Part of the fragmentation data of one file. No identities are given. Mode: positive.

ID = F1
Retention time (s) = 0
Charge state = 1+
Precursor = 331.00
| M/Z | Intensity |
| ---: | ---: |
| 129.0094 | 11 |
| 174.9500 | 26 |
| 209.0203 | 30 |
| 213.0049 | 12 |
| 215.0365 | 11 |
| 216.9929 | 12 |
| 218.0018 | 21 |
| 231.0456 | 26 |
| 232.0370 | 16 |
| 255.0823 | 26 |
| 273.1170 | 36 |
| 274.9895 | 11 |
| 285.0577 | 22 |
| 287.0992 | 19 |
| 303.1347 | 15 |
| 313.1019 | 100 |
| 314.1096 | 32 |
| 321.9489 | 35 |
END

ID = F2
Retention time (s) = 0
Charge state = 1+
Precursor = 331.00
| M/Z | Intensity |
| ---: | ---: |
| 129.0099 | 11 |
| 174.9490 | 28 |
| 197.0702 | 11 |
| 209.0205 | 32 |
| 213.0065 | 12 |
| 216.9983 | 12 |
| 218.0032 | 22 |
| 231.0442 | 27 |
| 232.0397 | 16 |
| 255.0830 | 26 |
| 273.1158 | 36 |
| 274.9939 | 11 |
| 285.0592 | 22 |
| 287.0974 | 19 |
| 303.1388 | 15 |
| 313.0998 | 100 |
| 314.1143 | 32 |
| 321.9438 | 34 |
END

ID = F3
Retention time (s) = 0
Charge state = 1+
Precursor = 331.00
| M/Z | Intensity |
| ---: | ---: |
| 129.0128 | 11 |
| 174.9488 | 27 |
| 209.0204 | 31 |
| 213.0065 | 12 |
| 215.0382 | 11 |
| 216.9968 | 12 |
| 218.0025 | 21 |
| 231.0398 | 27 |
| 232.0332 | 17 |
| 255.0831 | 26 |
| 273.1148 | 35 |
| 274.9872 | 11 |
| 285.0598 | 21 |
| 287.0934 | 19 |
| 303.1307 | 15 |
| 313.1038 | 100 |
| 314.1217 | 33 |
| 321.9447 | 34 |
END

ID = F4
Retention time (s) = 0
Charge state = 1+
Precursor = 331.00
| M/Z | Intensity |
| ---: | ---: |
| 129.0114 | 11 |
| 174.9459 | 28 |
| 209.0121 | 31 |
| 213.0095 | 12 |
| 216.9816 | 13 |
| 217.9988 | 21 |
| 231.0362 | 26 |
| 232.0408 | 17 |
| 246.0500 | 10 |
| 255.0784 | 26 |
| 273.1157 | 35 |
| 274.9864 | 11 |
| 285.0557 | 22 |
| 287.0886 | 20 |
| 303.1256 | 14 |
| 313.1055 | 100 |
| 314.1173 | 32 |
| 321.9516 | 33 |
END

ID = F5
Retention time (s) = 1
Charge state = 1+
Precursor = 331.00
| M/Z | Intensity |
| ---: | ---: |
| 129.0135 | 10 |
| 174.9452 | 28 |
| 209.0210 | 30 |
| 213.0060 | 12 |
| 215.0283 | 10 |
| 216.9806 | 12 |
| 217.9952 | 20 |
| 231.0326 | 25 |
| 232.0396 | 16 |
| 255.0789 | 25 |
| 273.1128 | 35 |
| 274.9874 | 11 |
| 285.0591 | 21 |
| 287.0880 | 20 |
| 303.1209 | 15 |
| 313.0983 | 100 |
| 314.1144 | 32 |
| 321.9530 | 31 |
END

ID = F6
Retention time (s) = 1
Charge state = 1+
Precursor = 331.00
| M/Z | Intensity |
| ---: | ---: |
| 129.0068 | 11 |
| 174.9486 | 28 |
| 209.0231 | 31 |
| 213.0031 | 12 |
| 215.0195 | 10 |
| 216.9838 | 13 |
| 217.9932 | 22 |
| 231.0271 | 26 |
| 232.0422 | 17 |
| 255.0782 | 25 |
| 273.1084 | 34 |
| 274.9897 | 11 |
| 285.0664 | 21 |
| 287.0891 | 20 |
| 303.1169 | 16 |
| 313.0952 | 100 |
| 314.1116 | 34 |
| 321.9541 | 33 |
END

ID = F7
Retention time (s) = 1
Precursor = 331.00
| M/Z | Intensity |
| ---: | ---: |
| 129.0123 | 10 |
| 174.9530 | 27 |
| 209.0319 | 30 |
| 213.0035 | 11 |
| 215.0232 | 10 |
| 216.9839 | 12 |
| 217.9943 | 20 |
| 231.0368 | 26 |
| 232.0475 | 16 |
| 255.0840 | 24 |
| 273.1121 | 34 |
| 275.0027 | 10 |
| 285.0761 | 19 |
| 287.0971 | 20 |
| 303.1138 | 14 |
| 313.1046 | 100 |
| 314.1297 | 32 |
| 321.9706 | 32 |
END

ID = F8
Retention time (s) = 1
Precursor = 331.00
| M/Z | Intensity |
| ---: | ---: |
| 129.0138 | 10 |
| 174.9559 | 26 |
| 209.0320 | 30 |
| 212.9980 | 11 |
| 215.0230 | 9 |
| 216.9775 | 12 |
| 217.9942 | 20 |
| 231.0353 | 26 |
| 232.0425 | 16 |
| 255.0909 | 24 |
| 273.1188 | 33 |
| 274.9973 | 11 |
| 285.0785 | 19 |
| 287.0918 | 20 |
| 303.1099 | 15 |
| 313.1021 | 100 |
| 314.1237 | 32 |
| 321.9714 | 30 |
END

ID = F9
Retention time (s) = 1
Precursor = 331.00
| M/Z | Intensity |
| ---: | ---: |
| 129.0134 | 10 |
| 174.9632 | 27 |
| 209.0261 | 30 |
| 212.9982 | 11 |
| 215.0221 | 9 |
| 216.9772 | 12 |
| 217.9960 | 20 |
| 231.0354 | 26 |
| 232.0381 | 16 |
| 255.0867 | 23 |
| 273.1201 | 34 |
| 274.9947 | 11 |
| 285.0794 | 19 |
| 287.0910 | 20 |
| 303.1063 | 14 |
| 313.1039 | 100 |
| 314.1192 | 32 |
| 321.9580 | 31 |
END

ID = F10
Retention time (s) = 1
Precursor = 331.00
| M/Z | Intensity |
| ---: | ---: |
| 129.0112 | 11 |
| 174.9621 | 26 |
| 209.0259 | 30 |
| 213.0012 | 10 |
| 216.9740 | 12 |
| 217.9980 | 20 |
| 231.0317 | 27 |
| 232.0336 | 17 |
| 246.0824 | 10 |
| 255.0881 | 24 |
| 273.1206 | 34 |
| 274.9926 | 11 |
| 285.0787 | 19 |
| 287.0947 | 20 |
| 303.1040 | 14 |
| 313.1028 | 100 |
| 314.1086 | 33 |
| 321.9568 | 32 |
END

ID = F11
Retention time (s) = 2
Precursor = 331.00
| M/Z | Intensity |
| ---: | ---: |
| 129.0128 | 11 |
| 174.9636 | 27 |
| 209.0229 | 30 |
| 213.0086 | 10 |
| 216.9752 | 12 |
| 217.9998 | 21 |
| 231.0348 | 27 |
| 232.0363 | 17 |
| 246.0823 | 10 |
| 255.0843 | 25 |
| 273.1239 | 35 |
| 274.9974 | 11 |
| 285.0775 | 19 |
| 287.0931 | 21 |
| 303.1030 | 14 |
| 313.1015 | 100 |
| 314.1068 | 34 |
| 321.9626 | 33 |
END

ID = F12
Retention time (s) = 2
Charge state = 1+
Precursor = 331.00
| M/Z | Intensity |
| ---: | ---: |
| 129.0155 | 12 |
| 174.9621 | 25 |
| 197.0584 | 10 |
| 209.0270 | 31 |
| 213.0051 | 10 |
| 216.9740 | 13 |
| 217.9963 | 21 |
| 231.0379 | 27 |
| 232.0338 | 17 |
| 255.0795 | 27 |
| 273.1248 | 35 |
| 274.9999 | 11 |
| 285.0697 | 20 |
| 287.1012 | 21 |
| 303.1176 | 14 |
| 313.0981 | 100 |
| 314.1044 | 35 |
| 321.9740 | 34 |
END

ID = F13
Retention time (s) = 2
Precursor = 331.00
| M/Z | Intensity |
| ---: | ---: |
| 129.0158 | 12 |
| 174.9576 | 24 |
| 197.0546 | 10 |
| 209.0315 | 31 |
| 213.0092 | 10 |
| 216.9710 | 13 |
| 217.9942 | 21 |
| 231.0326 | 27 |
| 232.0363 | 16 |
| 255.0777 | 26 |
| 273.1184 | 34 |
| 275.0227 | 11 |
| 285.0693 | 20 |
| 287.0939 | 20 |
| 303.1128 | 14 |
| 313.1013 | 100 |
| 314.1076 | 33 |
| 321.9720 | 33 |
END

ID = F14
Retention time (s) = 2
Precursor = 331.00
| M/Z | Intensity |
| ---: | ---: |
| 129.0143 | 12 |
| 174.9651 | 24 |
| 197.0610 | 10 |
| 209.0320 | 31 |
| 213.0076 | 11 |
| 216.9740 | 14 |
| 217.9944 | 21 |
| 231.0337 | 27 |
| 232.0381 | 16 |
| 255.0823 | 26 |
| 273.1164 | 33 |
| 275.0253 | 11 |
| 285.0773 | 21 |
| 287.0973 | 21 |
| 303.1179 | 15 |
| 313.1000 | 100 |
| 314.1130 | 34 |
| 321.9655 | 33 |
END

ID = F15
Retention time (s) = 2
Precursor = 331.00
| M/Z | Intensity |
| ---: | ---: |
| 129.0145 | 12 |
| 174.9659 | 24 |
| 197.0663 | 10 |
| 209.0326 | 32 |
| 213.0116 | 11 |
| 216.9740 | 14 |
| 217.9991 | 21 |
| 231.0377 | 27 |
| 232.0406 | 16 |
| 255.0893 | 27 |
| 273.1169 | 34 |
| 275.0294 | 11 |
| 285.0818 | 21 |
| 287.0979 | 20 |
| 303.1178 | 14 |
| 313.1000 | 100 |
| 314.1073 | 36 |
| 321.9591 | 34 |
END

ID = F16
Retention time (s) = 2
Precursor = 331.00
| M/Z | Intensity |
| ---: | ---: |
| 129.0143 | 12 |
| 174.9630 | 25 |
| 197.0648 | 10 |
| 209.0328 | 34 |
| 213.0119 | 10 |
| 216.9790 | 14 |
| 217.9998 | 21 |
| 231.0378 | 26 |
| 232.0466 | 17 |
| 255.0866 | 27 |
| 273.1189 | 34 |
| 275.0262 | 11 |
| 285.0799 | 21 |
| 287.1038 | 20 |
| 303.1274 | 15 |
| 313.1008 | 100 |
| 314.1064 | 36 |
| 321.9502 | 34 |
END

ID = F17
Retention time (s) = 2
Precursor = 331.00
| M/Z | Intensity |
| ---: | ---: |
| 129.0194 | 12 |
| 174.9600 | 24 |
| 197.0670 | 11 |
| 209.0348 | 34 |
| 213.0156 | 10 |
| 216.9744 | 13 |
| 218.0010 | 21 |
| 231.0395 | 27 |
| 232.0445 | 18 |
| 255.0897 | 26 |
| 273.1245 | 35 |
| 275.0205 | 11 |
| 285.0785 | 21 |
| 287.1011 | 20 |
| 303.1338 | 15 |
| 313.1058 | 100 |
| 314.1081 | 35 |
| 321.9460 | 34 |
END

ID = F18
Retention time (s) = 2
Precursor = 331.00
| M/Z | Intensity |
| ---: | ---: |
| 129.0228 | 12 |
| 174.9602 | 24 |
| 197.0641 | 12 |
| 209.0330 | 34 |
| 213.0169 | 10 |
| 216.9671 | 13 |
| 217.9998 | 20 |
| 231.0375 | 26 |
| 232.0456 | 17 |
| 255.0893 | 25 |
| 273.1235 | 35 |
| 275.0166 | 11 |
| 285.0818 | 21 |
| 287.0990 | 21 |
| 303.1363 | 15 |
| 313.1061 | 100 |
| 314.1084 | 35 |
| 321.9455 | 33 |
END

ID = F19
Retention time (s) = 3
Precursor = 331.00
| M/Z | Intensity |
| ---: | ---: |
| 129.1043 | 13 |
| 174.9575 | 24 |
| 197.0650 | 11 |
| 209.0272 | 34 |
| 213.0105 | 10 |
| 216.9685 | 14 |
| 218.0022 | 21 |
| 231.0396 | 26 |
| 232.0436 | 17 |
| 255.0860 | 25 |
| 273.1167 | 36 |
| 275.0167 | 11 |
| 285.0727 | 22 |
| 287.1046 | 23 |
| 303.1292 | 15 |
| 313.1013 | 100 |
| 314.1042 | 36 |
| 321.9386 | 32 |
END

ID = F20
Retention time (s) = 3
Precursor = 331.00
| M/Z | Intensity |
| ---: | ---: |
| 129.0818 | 13 |
| 174.9577 | 25 |
| 197.0656 | 11 |
| 209.0259 | 33 |
| 213.0103 | 10 |
| 216.9666 | 13 |
| 217.9966 | 20 |
| 231.0355 | 25 |
| 232.0402 | 17 |
| 255.0756 | 27 |
| 273.1127 | 37 |
| 275.0120 | 10 |
| 285.0658 | 21 |
| 287.1007 | 22 |
| 303.1260 | 15 |
| 313.0946 | 100 |
| 314.1032 | 36 |
| 321.9358 | 31 |
END

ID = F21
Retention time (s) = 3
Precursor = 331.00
| M/Z | Intensity |
| ---: | ---: |
| 129.0258 | 13 |
| 174.9624 | 26 |
| 197.0662 | 11 |
| 209.0303 | 34 |
| 216.9765 | 13 |
| 218.0013 | 21 |
| 231.0392 | 26 |
| 232.0408 | 17 |
| 255.0737 | 27 |
| 273.1189 | 37 |
| 275.0097 | 10 |
| 285.0660 | 21 |
| 287.0995 | 22 |
| 303.1190 | 15 |
| 313.0990 | 100 |
| 314.1057 | 37 |
| 321.9580 | 34 |
| 322.6539 | 11 |
END

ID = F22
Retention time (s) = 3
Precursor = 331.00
| M/Z | Intensity |
| ---: | ---: |
| 129.0900 | 12 |
| 174.9710 | 26 |
| 196.9981 | 11 |
| 209.0268 | 33 |
| 216.9815 | 13 |
| 217.9974 | 22 |
| 231.0402 | 27 |
| 232.0402 | 16 |
| 255.0777 | 28 |
| 273.1161 | 38 |
| 275.0126 | 10 |
| 285.0614 | 20 |
| 287.1033 | 22 |
| 303.1200 | 15 |
| 313.1034 | 100 |
| 314.1082 | 38 |
| 321.9701 | 34 |
| 322.6720 | 11 |
END

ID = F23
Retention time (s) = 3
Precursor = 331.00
| M/Z | Intensity |
| ---: | ---: |
| 129.0827 | 13 |
| 174.9691 | 27 |
| 196.9945 | 11 |
| 209.0205 | 33 |
| 213.0107 | 10 |
| 216.9821 | 13 |
| 217.9925 | 22 |
| 231.0338 | 26 |
| 232.0368 | 17 |
| 255.0753 | 28 |
| 273.1196 | 39 |
| 275.0076 | 9 |
| 285.0591 | 21 |
| 287.0965 | 22 |
| 303.1112 | 15 |
| 313.1021 | 100 |
| 314.1069 | 36 |
| 321.9434 | 31 |
END

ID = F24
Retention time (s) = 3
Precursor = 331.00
| M/Z | Intensity |
| ---: | ---: |
| 129.0834 | 13 |
| 174.9646 | 27 |
| 196.9899 | 11 |
| 209.0174 | 33 |
| 213.0137 | 10 |
| 216.9796 | 13 |
| 217.9923 | 22 |
| 231.0370 | 26 |
| 232.0400 | 17 |
| 255.0723 | 28 |
| 273.1166 | 38 |
| 275.0020 | 10 |
| 285.0631 | 22 |
| 287.0918 | 21 |
| 303.1085 | 15 |
| 313.1022 | 100 |
| 314.1057 | 35 |
| 321.9638 | 31 |
END

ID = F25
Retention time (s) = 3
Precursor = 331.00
| M/Z | Intensity |
| ---: | ---: |
| 129.0799 | 12 |
| 174.9597 | 26 |
| 196.9899 | 10 |
| 209.0183 | 32 |
| 213.0179 | 10 |
| 216.9814 | 12 |
| 217.9908 | 22 |
| 231.0380 | 25 |
| 232.0347 | 16 |
| 255.0786 | 27 |
| 273.1211 | 37 |
| 274.9987 | 10 |
| 285.0637 | 21 |
| 287.1012 | 20 |
| 303.1142 | 15 |
| 313.1112 | 100 |
| 314.1106 | 33 |
| 321.9618 | 30 |
END

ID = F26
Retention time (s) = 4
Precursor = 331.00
| M/Z | Intensity |
| ---: | ---: |
| 129.0804 | 12 |
| 174.9605 | 26 |
| 196.9904 | 11 |
| 209.0180 | 32 |
| 213.0259 | 11 |
| 216.9825 | 12 |
| 217.9848 | 21 |
| 231.0396 | 25 |
| 232.0413 | 16 |
| 255.0783 | 28 |
| 273.1207 | 37 |
| 274.9997 | 10 |
| 285.0643 | 20 |
| 287.1028 | 21 |
| 303.1138 | 15 |
| 313.1082 | 100 |
| 314.1130 | 33 |
| 321.9345 | 30 |
END

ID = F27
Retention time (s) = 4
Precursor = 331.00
| M/Z | Intensity |
| ---: | ---: |
| 129.0837 | 12 |
| 174.9595 | 26 |
| 196.9953 | 10 |
| 209.0178 | 31 |
| 213.0211 | 10 |
| 216.9782 | 12 |
| 217.9864 | 21 |
| 231.0388 | 25 |
| 232.0418 | 16 |
| 255.0781 | 28 |
| 273.1201 | 35 |
| 275.0028 | 10 |
| 285.0677 | 20 |
| 287.1099 | 22 |
| 303.1099 | 14 |
| 313.1068 | 100 |
| 314.1129 | 32 |
| 321.9421 | 29 |
END

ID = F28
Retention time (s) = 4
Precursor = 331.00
| M/Z | Intensity |
| ---: | ---: |
| 129.0777 | 12 |
| 174.9553 | 26 |
| 196.9912 | 10 |
| 209.0170 | 30 |
| 213.0252 | 11 |
| 216.9760 | 12 |
| 217.9855 | 21 |
| 231.0397 | 24 |
| 232.0414 | 15 |
| 255.0758 | 27 |
| 273.1134 | 35 |
| 275.0026 | 10 |
| 285.0743 | 20 |
| 287.1140 | 22 |
| 303.1101 | 14 |
| 313.1064 | 100 |
| 314.1073 | 33 |
| 321.9451 | 28 |
END

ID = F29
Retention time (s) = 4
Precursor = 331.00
| M/Z | Intensity |
| ---: | ---: |
| 129.0751 | 12 |
| 174.9537 | 25 |
| 196.9899 | 9 |
| 209.0136 | 30 |
| 213.0133 | 11 |
| 216.9831 | 12 |
| 217.9879 | 21 |
| 231.0383 | 24 |
| 232.0403 | 15 |
| 255.0774 | 27 |
| 273.1135 | 35 |
| 275.0054 | 10 |
| 285.0698 | 20 |
| 287.1105 | 20 |
| 303.1181 | 15 |
| 313.0988 | 100 |
| 314.0966 | 33 |
| 321.9482 | 28 |
END

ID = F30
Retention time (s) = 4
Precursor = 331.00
| M/Z | Intensity |
| ---: | ---: |
| 129.0846 | 12 |
| 174.9524 | 25 |
| 197.0033 | 10 |
| 209.0148 | 30 |
| 213.0126 | 11 |
| 216.9813 | 11 |
| 217.9932 | 21 |
| 231.0359 | 23 |
| 232.0402 | 15 |
| 255.0804 | 27 |
| 273.1185 | 35 |
| 275.0073 | 10 |
| 285.0721 | 19 |
| 287.1095 | 22 |
| 303.1160 | 16 |
| 313.0955 | 100 |
| 314.0945 | 32 |
| 321.9353 | 29 |
END

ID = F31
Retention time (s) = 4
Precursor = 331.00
| M/Z | Intensity |
| ---: | ---: |
| 129.0839 | 11 |
| 174.9496 | 25 |
| 196.9989 | 10 |
| 209.0112 | 29 |
| 213.0145 | 11 |
| 216.9883 | 11 |
| 217.9910 | 21 |
| 231.0359 | 23 |
| 232.0377 | 15 |
| 255.0826 | 26 |
| 273.1155 | 34 |
| 275.0055 | 10 |
| 285.0675 | 19 |
| 287.1059 | 22 |
| 303.1130 | 16 |
| 313.0949 | 100 |
| 314.0927 | 32 |
| 321.9326 | 28 |
END

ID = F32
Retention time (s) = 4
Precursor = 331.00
| M/Z | Intensity |
| ---: | ---: |
| 129.0854 | 12 |
| 174.9551 | 25 |
| 197.0081 | 10 |
| 209.0208 | 30 |
| 213.0211 | 11 |
| 216.9890 | 11 |
| 218.0006 | 21 |
| 231.0369 | 23 |
| 232.0442 | 16 |
| 255.0880 | 25 |
| 273.1178 | 34 |
| 275.0073 | 10 |
| 285.0775 | 19 |
| 287.1127 | 22 |
| 303.1116 | 16 |
| 313.0977 | 100 |
| 314.1025 | 33 |
| 321.9310 | 28 |
END

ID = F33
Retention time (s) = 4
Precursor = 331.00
| M/Z | Intensity |
| ---: | ---: |
| 129.0864 | 12 |
| 174.9523 | 26 |
| 197.0041 | 10 |
| 209.0193 | 31 |
| 213.0155 | 11 |
| 216.9983 | 11 |
| 218.0021 | 21 |
| 231.0353 | 24 |
| 232.0407 | 16 |
| 255.0865 | 25 |
| 273.1195 | 35 |
| 275.0101 | 10 |
| 285.0762 | 19 |
| 287.1078 | 22 |
| 303.1078 | 16 |
| 313.0978 | 100 |
| 314.1035 | 33 |
| 321.9254 | 28 |
END

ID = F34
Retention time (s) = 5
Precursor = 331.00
| M/Z | Intensity |
| ---: | ---: |
| 129.0860 | 13 |
| 174.9479 | 26 |
| 209.0170 | 30 |
| 213.0169 | 11 |
| 216.9952 | 10 |
| 218.0046 | 21 |
| 231.0283 | 24 |
| 232.0375 | 16 |
| 246.0582 | 10 |
| 255.0835 | 25 |
| 273.1169 | 34 |
| 275.0073 | 10 |
| 285.0688 | 19 |
| 287.1006 | 22 |
| 303.1084 | 16 |
| 313.0963 | 100 |
| 314.1061 | 34 |
| 321.9265 | 28 |
END

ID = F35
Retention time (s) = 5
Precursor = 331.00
| M/Z | Intensity |
| ---: | ---: |
| 129.0841 | 13 |
| 174.9461 | 26 |
| 209.0132 | 29 |
| 213.0139 | 11 |
| 216.9944 | 10 |
| 217.9980 | 21 |
| 231.0253 | 22 |
| 232.0318 | 16 |
| 246.0547 | 10 |
| 255.0796 | 25 |
| 273.1209 | 34 |
| 275.0104 | 10 |
| 285.0632 | 19 |
| 287.0993 | 21 |
| 303.1136 | 15 |
| 313.0950 | 100 |
| 314.1035 | 33 |
| 321.9377 | 28 |
END

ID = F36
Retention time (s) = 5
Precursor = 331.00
| M/Z | Intensity |
| ---: | ---: |
| 129.0841 | 13 |
| 174.9441 | 26 |
| 209.0158 | 30 |
| 213.0133 | 12 |
| 216.9897 | 10 |
| 217.9972 | 20 |
| 231.0262 | 24 |
| 232.0310 | 16 |
| 246.0491 | 10 |
| 255.0797 | 25 |
| 273.1194 | 35 |
| 275.0069 | 10 |
| 285.0645 | 19 |
| 287.0981 | 21 |
| 303.1074 | 15 |
| 313.0934 | 100 |
| 314.1039 | 34 |
| 321.9394 | 28 |
END

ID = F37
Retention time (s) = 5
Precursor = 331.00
| M/Z | Intensity |
| ---: | ---: |
| 129.0807 | 13 |
| 174.9432 | 26 |
| 209.0120 | 29 |
| 213.0132 | 12 |
| 216.9971 | 10 |
| 217.9962 | 20 |
| 231.0242 | 24 |
| 232.0305 | 17 |
| 246.0409 | 10 |
| 255.0714 | 24 |
| 273.1127 | 36 |
| 275.0037 | 11 |
| 285.0533 | 20 |
| 287.0960 | 21 |
| 303.1062 | 15 |
| 313.0900 | 100 |
| 314.0986 | 34 |
| 321.9419 | 28 |
END

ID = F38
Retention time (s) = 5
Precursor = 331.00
| M/Z | Intensity |
| ---: | ---: |
| 129.0085 | 14 |
| 174.9471 | 27 |
| 209.0130 | 31 |
| 213.0148 | 12 |
| 216.9940 | 11 |
| 217.9992 | 21 |
| 231.0264 | 25 |
| 232.0310 | 18 |
| 246.0377 | 10 |
| 255.0737 | 24 |
| 273.1111 | 35 |
| 275.0023 | 11 |
| 285.0572 | 20 |
| 287.0942 | 21 |
| 303.1105 | 16 |
| 313.0926 | 100 |
| 314.1071 | 35 |
| 321.9586 | 29 |
END

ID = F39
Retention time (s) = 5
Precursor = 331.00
| M/Z | Intensity |
| ---: | ---: |
| 129.0127 | 14 |
| 174.9478 | 26 |
| 209.0180 | 31 |
| 213.0195 | 12 |
| 216.9861 | 11 |
| 217.9949 | 21 |
| 231.0208 | 25 |
| 232.0304 | 17 |
| 246.0482 | 10 |
| 255.0702 | 24 |
| 273.1098 | 37 |
| 275.0040 | 11 |
| 285.0542 | 20 |
| 287.0945 | 20 |
| 303.1056 | 16 |
| 313.0894 | 100 |
| 314.1062 | 35 |
| 321.9493 | 29 |
END

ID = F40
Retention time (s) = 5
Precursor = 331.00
| M/Z | Intensity |
| ---: | ---: |
| 129.0117 | 13 |
| 174.9490 | 25 |
| 209.0207 | 31 |
| 213.0178 | 11 |
| 217.0032 | 12 |
| 217.9976 | 21 |
| 231.0255 | 25 |
| 232.0349 | 17 |
| 246.0462 | 10 |
| 255.0802 | 24 |
| 273.1166 | 36 |
| 275.0027 | 11 |
| 285.0664 | 20 |
| 287.0897 | 20 |
| 303.1031 | 15 |
| 313.0953 | 100 |
| 314.1003 | 34 |
| 321.9711 | 30 |
END

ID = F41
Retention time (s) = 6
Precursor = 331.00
| M/Z | Intensity |
| ---: | ---: |
| 129.0208 | 14 |
| 174.9549 | 26 |
| 209.0250 | 32 |
| 213.0173 | 11 |
| 217.0003 | 11 |
| 217.9991 | 21 |
| 231.0289 | 26 |
| 232.0376 | 17 |
| 255.0899 | 26 |
| 273.1202 | 37 |
| 275.0146 | 11 |
| 285.0715 | 20 |
| 287.0926 | 21 |
| 295.0945 | 10 |
| 303.1086 | 15 |
| 313.0998 | 100 |
| 314.1076 | 35 |
| 321.9759 | 30 |
END

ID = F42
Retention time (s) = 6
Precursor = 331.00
| M/Z | Intensity |
| ---: | ---: |
| 129.0206 | 13 |
| 174.9535 | 25 |
| 197.0262 | 10 |
| 209.0268 | 33 |
| 213.0190 | 11 |
| 217.0063 | 12 |
| 218.0054 | 20 |
| 231.0257 | 25 |
| 232.0411 | 17 |
| 255.0874 | 27 |
| 273.1214 | 36 |
| 275.0170 | 12 |
| 285.0675 | 20 |
| 287.0884 | 20 |
| 303.1079 | 15 |
| 313.0942 | 100 |
| 314.1065 | 35 |
| 321.9543 | 29 |
END

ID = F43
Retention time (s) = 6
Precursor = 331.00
| M/Z | Intensity |
| ---: | ---: |
| 129.0221 | 13 |
| 174.9534 | 25 |
| 197.0129 | 10 |
| 209.0285 | 31 |
| 213.0195 | 11 |
| 216.9995 | 12 |
| 218.0014 | 20 |
| 231.0215 | 25 |
| 232.0374 | 16 |
| 255.0819 | 26 |
| 273.1156 | 36 |
| 275.0180 | 12 |
| 285.0574 | 20 |
| 287.0841 | 19 |
| 303.1083 | 15 |
| 313.0848 | 100 |
| 314.1064 | 33 |
| 321.9577 | 28 |
END

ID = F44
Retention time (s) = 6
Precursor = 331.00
| M/Z | Intensity |
| ---: | ---: |
| 129.0240 | 12 |
| 174.9532 | 24 |
| 197.0080 | 10 |
| 209.0236 | 32 |
| 213.0228 | 10 |
| 216.9947 | 12 |
| 218.0017 | 19 |
| 231.0271 | 25 |
| 232.0308 | 16 |
| 255.0787 | 26 |
| 273.1145 | 35 |
| 275.0210 | 12 |
| 285.0515 | 21 |
| 287.0795 | 19 |
| 303.1159 | 16 |
| 313.0827 | 100 |
| 314.1095 | 32 |
| 321.9579 | 29 |
END

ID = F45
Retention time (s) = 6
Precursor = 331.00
| M/Z | Intensity |
| ---: | ---: |
| 129.0226 | 12 |
| 174.9546 | 24 |
| 197.0098 | 10 |
| 209.0221 | 31 |
| 213.0230 | 10 |
| 216.9895 | 12 |
| 218.0025 | 19 |
| 231.0266 | 25 |
| 232.0377 | 17 |
| 255.0718 | 27 |
| 273.1171 | 36 |
| 275.0153 | 12 |
| 285.0494 | 21 |
| 287.0779 | 19 |
| 303.1182 | 15 |
| 313.0848 | 100 |
| 314.1086 | 32 |
| 321.9563 | 28 |
END

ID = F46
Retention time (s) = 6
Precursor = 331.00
| M/Z | Intensity |
| ---: | ---: |
| 129.0199 | 12 |
| 174.9517 | 23 |
| 197.0099 | 10 |
| 209.0240 | 31 |
| 215.0139 | 10 |
| 216.9856 | 12 |
| 218.0063 | 20 |
| 231.0247 | 25 |
| 232.0435 | 17 |
| 255.0681 | 26 |
| 273.1258 | 35 |
| 275.0005 | 12 |
| 285.0506 | 20 |
| 287.0727 | 20 |
| 303.1169 | 15 |
| 313.0866 | 100 |
| 314.1070 | 31 |
| 321.9432 | 28 |
END

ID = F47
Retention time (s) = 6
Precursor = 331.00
| M/Z | Intensity |
| ---: | ---: |
| 129.0244 | 12 |
| 174.9558 | 23 |
| 197.0088 | 10 |
| 209.0238 | 32 |
| 215.0155 | 10 |
| 216.9857 | 12 |
| 218.0070 | 20 |
| 231.0215 | 25 |
| 232.0443 | 17 |
| 255.0657 | 26 |
| 273.1273 | 36 |
| 275.0018 | 12 |
| 285.0512 | 20 |
| 287.0740 | 20 |
| 303.1127 | 15 |
| 313.0886 | 100 |
| 314.1101 | 33 |
| 321.9340 | 29 |
END

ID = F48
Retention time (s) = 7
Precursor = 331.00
| M/Z | Intensity |
| ---: | ---: |
| 129.0231 | 12 |
| 174.9557 | 24 |
| 197.0098 | 10 |
| 209.0222 | 32 |
| 213.0154 | 10 |
| 216.9832 | 12 |
| 218.0012 | 21 |
| 231.0245 | 25 |
| 232.0423 | 17 |
| 255.0660 | 25 |
| 273.1230 | 36 |
| 274.9919 | 12 |
| 285.0496 | 20 |
| 287.0722 | 20 |
| 303.1141 | 16 |
| 313.0907 | 100 |
| 314.1094 | 34 |
| 321.9252 | 31 |
END

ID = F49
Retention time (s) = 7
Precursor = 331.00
| M/Z | Intensity |
| ---: | ---: |
| 129.0204 | 13 |
| 174.9509 | 24 |
| 209.0220 | 33 |
| 213.0312 | 11 |
| 215.0104 | 10 |
| 216.9829 | 12 |
| 217.9989 | 21 |
| 231.0259 | 25 |
| 232.0452 | 17 |
| 255.0700 | 25 |
| 273.1264 | 36 |
| 274.9893 | 12 |
| 285.0521 | 21 |
| 287.0836 | 21 |
| 303.1161 | 15 |
| 313.0923 | 100 |
| 314.1087 | 34 |
| 321.9253 | 29 |
END

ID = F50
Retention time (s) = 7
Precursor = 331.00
| M/Z | Intensity |
| ---: | ---: |
| 129.0196 | 13 |
| 174.9542 | 24 |
| 209.0214 | 33 |
| 213.0321 | 11 |
| 215.0177 | 11 |
| 216.9823 | 13 |
| 218.0045 | 22 |
| 231.0267 | 25 |
| 232.0490 | 16 |
| 255.0721 | 27 |
| 273.1284 | 37 |
| 274.9875 | 12 |
| 285.0535 | 22 |
| 287.0858 | 21 |
| 303.1196 | 16 |
| 313.0969 | 100 |
| 314.1147 | 34 |
| 321.9295 | 31 |
END

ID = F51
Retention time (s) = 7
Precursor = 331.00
| M/Z | Intensity |
| ---: | ---: |
| 129.0194 | 13 |
| 174.9590 | 25 |
| 209.0284 | 34 |
| 213.0294 | 11 |
| 215.0260 | 11 |
| 216.9824 | 13 |
| 218.0002 | 22 |
| 231.0234 | 26 |
| 232.0544 | 17 |
| 255.0711 | 27 |
| 273.1248 | 37 |
| 274.9841 | 12 |
| 285.0610 | 22 |
| 287.0826 | 21 |
| 303.1306 | 16 |
| 313.0986 | 100 |
| 314.1134 | 34 |
| 321.9347 | 32 |
END

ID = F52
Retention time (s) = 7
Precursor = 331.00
| M/Z | Intensity |
| ---: | ---: |
| 129.0208 | 12 |
| 174.9521 | 25 |
| 209.0270 | 34 |
| 213.0266 | 11 |
| 215.0364 | 11 |
| 216.9826 | 13 |
| 218.0036 | 22 |
| 231.0198 | 26 |
| 232.0525 | 17 |
| 255.0753 | 28 |
| 273.1257 | 37 |
| 274.9844 | 12 |
| 285.0649 | 21 |
| 287.0859 | 21 |
| 303.1295 | 15 |
| 313.1005 | 100 |
| 314.1123 | 34 |
| 321.9391 | 31 |
END

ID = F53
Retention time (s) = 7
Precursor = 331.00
| M/Z | Intensity |
| ---: | ---: |
| 129.0248 | 12 |
| 174.9544 | 24 |
| 209.0266 | 33 |
| 213.0237 | 12 |
| 215.0334 | 10 |
| 216.9890 | 13 |
| 218.0004 | 22 |
| 231.0228 | 26 |
| 232.0541 | 16 |
| 255.0735 | 28 |
| 273.1233 | 37 |
| 274.9886 | 12 |
| 285.0674 | 20 |
| 287.0894 | 21 |
| 303.1266 | 15 |
| 313.1028 | 100 |
| 314.1120 | 34 |
| 321.9436 | 32 |
END

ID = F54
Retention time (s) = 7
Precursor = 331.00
| M/Z | Intensity |
| ---: | ---: |
| 129.0259 | 12 |
| 174.9518 | 24 |
| 196.9939 | 10 |
| 209.0240 | 33 |
| 213.0181 | 12 |
| 216.9854 | 13 |
| 218.0014 | 21 |
| 231.0266 | 26 |
| 232.0524 | 17 |
| 255.0713 | 27 |
| 273.1240 | 37 |
| 274.9855 | 11 |
| 285.0683 | 20 |
| 287.0861 | 21 |
| 303.1389 | 15 |
| 313.1092 | 100 |
| 314.1172 | 33 |
| 321.9442 | 31 |
END

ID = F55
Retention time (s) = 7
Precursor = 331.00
| M/Z | Intensity |
| ---: | ---: |
| 129.0260 | 12 |
| 174.9510 | 25 |
| 209.0258 | 32 |
| 213.0143 | 11 |
| 215.0293 | 10 |
| 216.9858 | 13 |
| 217.9982 | 21 |
| 231.0276 | 26 |
| 232.0616 | 17 |
| 255.0692 | 27 |
| 273.1218 | 36 |
| 274.9911 | 12 |
| 285.0637 | 21 |
| 287.0873 | 21 |
| 303.1378 | 15 |
| 313.1136 | 100 |
| 314.1175 | 34 |
| 321.9390 | 30 |
END

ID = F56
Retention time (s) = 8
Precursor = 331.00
| M/Z | Intensity |
| ---: | ---: |
| 129.0200 | 12 |
| 174.9544 | 25 |
| 196.9871 | 9 |
| 209.0191 | 33 |
| 213.0145 | 11 |
| 216.9860 | 12 |
| 217.9991 | 21 |
| 231.0343 | 27 |
| 232.0575 | 16 |
| 255.0632 | 28 |
| 273.1218 | 35 |
| 274.9875 | 12 |
| 285.0623 | 20 |
| 287.0846 | 20 |
| 303.1357 | 15 |
| 313.1148 | 100 |
| 314.1171 | 33 |
| 321.9388 | 30 |
END

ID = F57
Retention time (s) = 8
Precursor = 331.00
| M/Z | Intensity |
| ---: | ---: |
| 129.0232 | 12 |
| 147.0299 | 10 |
| 174.9539 | 25 |
| 209.0216 | 33 |
| 213.0164 | 11 |
| 216.9877 | 12 |
| 217.9994 | 21 |
| 231.0362 | 27 |
| 232.0519 | 18 |
| 255.0657 | 29 |
| 273.1214 | 35 |
| 274.9837 | 12 |
| 285.0700 | 20 |
| 287.0778 | 20 |
| 303.1392 | 15 |
| 313.1155 | 100 |
| 314.1216 | 34 |
| 321.9535 | 32 |
END

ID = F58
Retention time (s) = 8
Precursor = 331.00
| M/Z | Intensity |
| ---: | ---: |
| 129.0162 | 12 |
| 174.9479 | 26 |
| 209.0133 | 33 |
| 213.0206 | 11 |
| 215.0222 | 10 |
| 216.9818 | 12 |
| 217.9955 | 21 |
| 231.0303 | 27 |
| 232.0457 | 18 |
| 255.0633 | 28 |
| 273.1177 | 36 |
| 274.9825 | 12 |
| 285.0627 | 21 |
| 287.0817 | 21 |
| 303.1335 | 15 |
| 313.1139 | 100 |
| 314.1161 | 34 |
| 321.9416 | 33 |
END

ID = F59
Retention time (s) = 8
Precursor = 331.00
| M/Z | Intensity |
| ---: | ---: |
| 129.0150 | 12 |
| 174.9488 | 25 |
| 209.0178 | 32 |
| 213.0270 | 12 |
| 215.0166 | 10 |
| 216.9808 | 12 |
| 217.9951 | 20 |
| 231.0444 | 28 |
| 232.0436 | 18 |
| 255.0669 | 28 |
| 273.1195 | 34 |
| 274.9851 | 12 |
| 285.0659 | 21 |
| 287.0878 | 20 |
| 303.1340 | 15 |
| 313.1180 | 100 |
| 314.1184 | 34 |
| 321.9321 | 31 |
END

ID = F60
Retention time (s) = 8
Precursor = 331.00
| M/Z | Intensity |
| ---: | ---: |
| 129.0195 | 11 |
| 174.9426 | 25 |
| 209.0197 | 31 |
| 213.0168 | 11 |
| 215.0134 | 10 |
| 216.9783 | 12 |
| 217.9962 | 19 |
| 231.0415 | 27 |
| 232.0431 | 17 |
| 255.0652 | 28 |
| 273.1208 | 34 |
| 274.9872 | 12 |
| 285.0659 | 20 |
| 287.0867 | 20 |
| 303.1337 | 15 |
| 313.1202 | 100 |
| 314.1219 | 33 |
| 321.9213 | 33 |
END

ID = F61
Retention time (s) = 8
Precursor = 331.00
| M/Z | Intensity |
| ---: | ---: |
| 129.0198 | 12 |
| 174.9389 | 25 |
| 209.0248 | 32 |
| 213.0217 | 11 |
| 215.0166 | 10 |
| 216.9765 | 13 |
| 217.9948 | 19 |
| 231.0423 | 26 |
| 232.0418 | 17 |
| 255.0635 | 28 |
| 273.1204 | 33 |
| 274.9947 | 11 |
| 285.0662 | 21 |
| 287.0877 | 19 |
| 303.1393 | 15 |
| 313.1183 | 100 |
| 314.1206 | 33 |
| 321.9221 | 33 |
END

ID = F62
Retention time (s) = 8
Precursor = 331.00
| M/Z | Intensity |
| ---: | ---: |
| 129.0190 | 11 |
| 174.9415 | 25 |
| 209.0285 | 31 |
| 213.0200 | 11 |
| 215.0081 | 10 |
| 216.9818 | 13 |
| 217.9946 | 20 |
| 231.0411 | 26 |
| 232.0403 | 16 |
| 255.0630 | 27 |
| 273.1203 | 33 |
| 274.9948 | 11 |
| 285.0681 | 21 |
| 287.0868 | 18 |
| 303.1359 | 14 |
| 313.1134 | 100 |
| 314.1184 | 31 |
| 321.9192 | 32 |
END

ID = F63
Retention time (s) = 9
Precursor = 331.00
| M/Z | Intensity |
| ---: | ---: |
| 129.0198 | 11 |
| 174.9471 | 25 |
| 196.9715 | 9 |
| 209.0250 | 32 |
| 213.0172 | 11 |
| 216.9777 | 12 |
| 217.9899 | 20 |
| 231.0399 | 25 |
| 232.0385 | 16 |
| 255.0616 | 27 |
| 273.1246 | 34 |
| 274.9942 | 11 |
| 285.0689 | 21 |
| 287.0995 | 20 |
| 303.1368 | 15 |
| 313.1121 | 100 |
| 314.1114 | 31 |
| 321.9141 | 32 |
END

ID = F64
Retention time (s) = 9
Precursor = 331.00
| M/Z | Intensity |
| ---: | ---: |
| 129.0172 | 10 |
| 174.9397 | 26 |
| 196.9694 | 9 |
| 209.0185 | 33 |
| 213.0199 | 11 |
| 216.9734 | 13 |
| 217.9867 | 19 |
| 231.0428 | 25 |
| 232.0379 | 16 |
| 255.0587 | 28 |
| 273.1187 | 35 |
| 274.9887 | 12 |
| 285.0690 | 21 |
| 287.0953 | 20 |
| 303.1301 | 15 |
| 313.1076 | 100 |
| 314.0973 | 33 |
| 321.9112 | 30 |
END

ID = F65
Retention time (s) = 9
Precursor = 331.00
| M/Z | Intensity |
| ---: | ---: |
| 129.0154 | 10 |
| 174.9423 | 26 |
| 196.9729 | 10 |
| 209.0191 | 32 |
| 213.0242 | 11 |
| 216.9724 | 13 |
| 217.9895 | 20 |
| 231.0442 | 25 |
| 232.0363 | 15 |
| 255.0641 | 28 |
| 273.1198 | 35 |
| 274.9864 | 12 |
| 285.0680 | 20 |
| 287.0969 | 20 |
| 303.1265 | 16 |
| 313.1031 | 100 |
| 314.1006 | 34 |
| 321.9137 | 30 |
END

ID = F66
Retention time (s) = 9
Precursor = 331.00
| M/Z | Intensity |
| ---: | ---: |
| 129.0129 | 11 |
| 174.9418 | 27 |
| 196.9758 | 10 |
| 209.0170 | 32 |
| 213.0271 | 11 |
| 216.9704 | 13 |
| 217.9900 | 20 |
| 231.0364 | 26 |
| 232.0340 | 15 |
| 255.0682 | 29 |
| 273.1166 | 37 |
| 274.9902 | 12 |
| 285.0648 | 20 |
| 287.0885 | 20 |
| 303.1214 | 16 |
| 313.1014 | 100 |
| 314.0999 | 33 |
| 321.9123 | 32 |
END

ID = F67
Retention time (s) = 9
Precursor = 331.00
| M/Z | Intensity |
| ---: | ---: |
| 129.0099 | 11 |
| 174.9406 | 27 |
| 196.9744 | 10 |
| 209.0142 | 32 |
| 213.0194 | 12 |
| 216.9744 | 13 |
| 217.9899 | 20 |
| 231.0351 | 26 |
| 232.0316 | 16 |
| 255.0672 | 29 |
| 273.1159 | 39 |
| 274.9930 | 12 |
| 285.0621 | 20 |
| 287.0888 | 21 |
| 303.1247 | 16 |
| 313.1091 | 100 |
| 314.0983 | 35 |
| 321.9145 | 33 |
END

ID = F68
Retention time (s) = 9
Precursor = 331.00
| M/Z | Intensity |
| ---: | ---: |
| 129.0089 | 10 |
| 174.9405 | 26 |
| 196.9747 | 10 |
| 209.0116 | 31 |
| 213.0188 | 11 |
| 216.9810 | 13 |
| 217.9928 | 21 |
| 231.0306 | 26 |
| 232.0345 | 17 |
| 255.0762 | 30 |
| 273.1166 | 38 |
| 274.9898 | 12 |
| 285.0644 | 20 |
| 287.0837 | 22 |
| 303.1203 | 16 |
| 313.1110 | 100 |
| 314.0963 | 33 |
| 321.9134 | 33 |
END

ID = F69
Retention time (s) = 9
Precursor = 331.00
| M/Z | Intensity |
| ---: | ---: |
| 129.0102 | 11 |
| 174.9429 | 27 |
| 196.9742 | 10 |
| 209.0117 | 32 |
| 213.0185 | 11 |
| 216.9808 | 13 |
| 217.9881 | 21 |
| 231.0304 | 27 |
| 232.0391 | 18 |
| 255.0729 | 31 |
| 273.1125 | 38 |
| 274.9900 | 12 |
| 285.0647 | 20 |
| 287.0837 | 22 |
| 303.1227 | 17 |
| 313.1119 | 100 |
| 314.0984 | 34 |
| 321.9266 | 35 |
END

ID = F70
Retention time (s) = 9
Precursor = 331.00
| M/Z | Intensity |
| ---: | ---: |
| 129.0089 | 11 |
| 174.9458 | 26 |
| 196.9705 | 10 |
| 209.0116 | 32 |
| 213.0155 | 11 |
| 216.9842 | 14 |
| 217.9893 | 21 |
| 231.0320 | 27 |
| 232.0380 | 17 |
| 255.0754 | 32 |
| 273.1134 | 39 |
| 274.9911 | 12 |
| 285.0705 | 19 |
| 287.0813 | 22 |
| 303.1204 | 16 |
| 313.1150 | 100 |
| 314.0984 | 34 |
| 321.9301 | 33 |
END

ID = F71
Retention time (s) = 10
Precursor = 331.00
| M/Z | Intensity |
| ---: | ---: |
| 129.0089 | 10 |
| 174.9468 | 27 |
| 196.9774 | 10 |
| 209.0110 | 30 |
| 213.0154 | 11 |
| 216.9904 | 14 |
| 217.9882 | 20 |
| 231.0323 | 26 |
| 232.0419 | 17 |
| 255.0758 | 32 |
| 273.1122 | 39 |
| 274.9896 | 13 |
| 285.0641 | 20 |
| 287.0800 | 23 |
| 303.1420 | 17 |
| 313.1160 | 100 |
| 314.0944 | 34 |
| 321.9397 | 33 |
END

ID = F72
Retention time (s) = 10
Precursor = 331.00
| M/Z | Intensity |
| ---: | ---: |
| 129.1026 | 10 |
| 174.9444 | 26 |
| 196.9791 | 10 |
| 209.0153 | 30 |
| 213.0186 | 10 |
| 216.9893 | 15 |
| 217.9897 | 21 |
| 231.0377 | 26 |
| 232.0365 | 17 |
| 255.0751 | 32 |
| 273.1196 | 39 |
| 275.0020 | 13 |
| 285.0655 | 18 |
| 287.0782 | 22 |
| 303.1335 | 18 |
| 313.1170 | 100 |
| 314.0931 | 33 |
| 321.9370 | 32 |
END

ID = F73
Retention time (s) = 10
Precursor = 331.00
| M/Z | Intensity |
| ---: | ---: |
| 129.1071 | 10 |
| 174.9459 | 26 |
| 196.9829 | 10 |
| 209.0187 | 30 |
| 213.0220 | 11 |
| 216.9883 | 14 |
| 217.9872 | 21 |
| 231.0359 | 25 |
| 232.0404 | 17 |
| 255.0770 | 32 |
| 273.1213 | 39 |
| 275.0026 | 13 |
| 285.0650 | 18 |
| 287.0800 | 22 |
| 303.1349 | 17 |
| 313.1157 | 100 |
| 314.0936 | 32 |
| 321.9486 | 32 |
END

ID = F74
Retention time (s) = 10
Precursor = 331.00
| M/Z | Intensity |
| ---: | ---: |
| 129.1031 | 10 |
| 174.9460 | 25 |
| 196.9838 | 10 |
| 209.0193 | 29 |
| 213.0238 | 11 |
| 216.9922 | 13 |
| 217.9891 | 20 |
| 231.0371 | 24 |
| 232.0412 | 17 |
| 255.0761 | 31 |
| 273.1246 | 38 |
| 275.0029 | 13 |
| 285.0605 | 17 |
| 287.0824 | 22 |
| 303.1379 | 18 |
| 313.1058 | 100 |
| 314.0925 | 32 |
| 321.9268 | 33 |
END

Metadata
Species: Xenorhabdus nematophila
Mass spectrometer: LTQ Velos
Study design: Siderophores (desferrioxamines) were collected from Xenorhabdus nematophila and analysed by LC-MS/MS for molecular networking. The runs appear to be HPLC fractions of culture extracts, with no defined treatment groups.
Method: LTQ Velos LC-MS/MS
Data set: desferrioxamine Xenorhabdus
Accession: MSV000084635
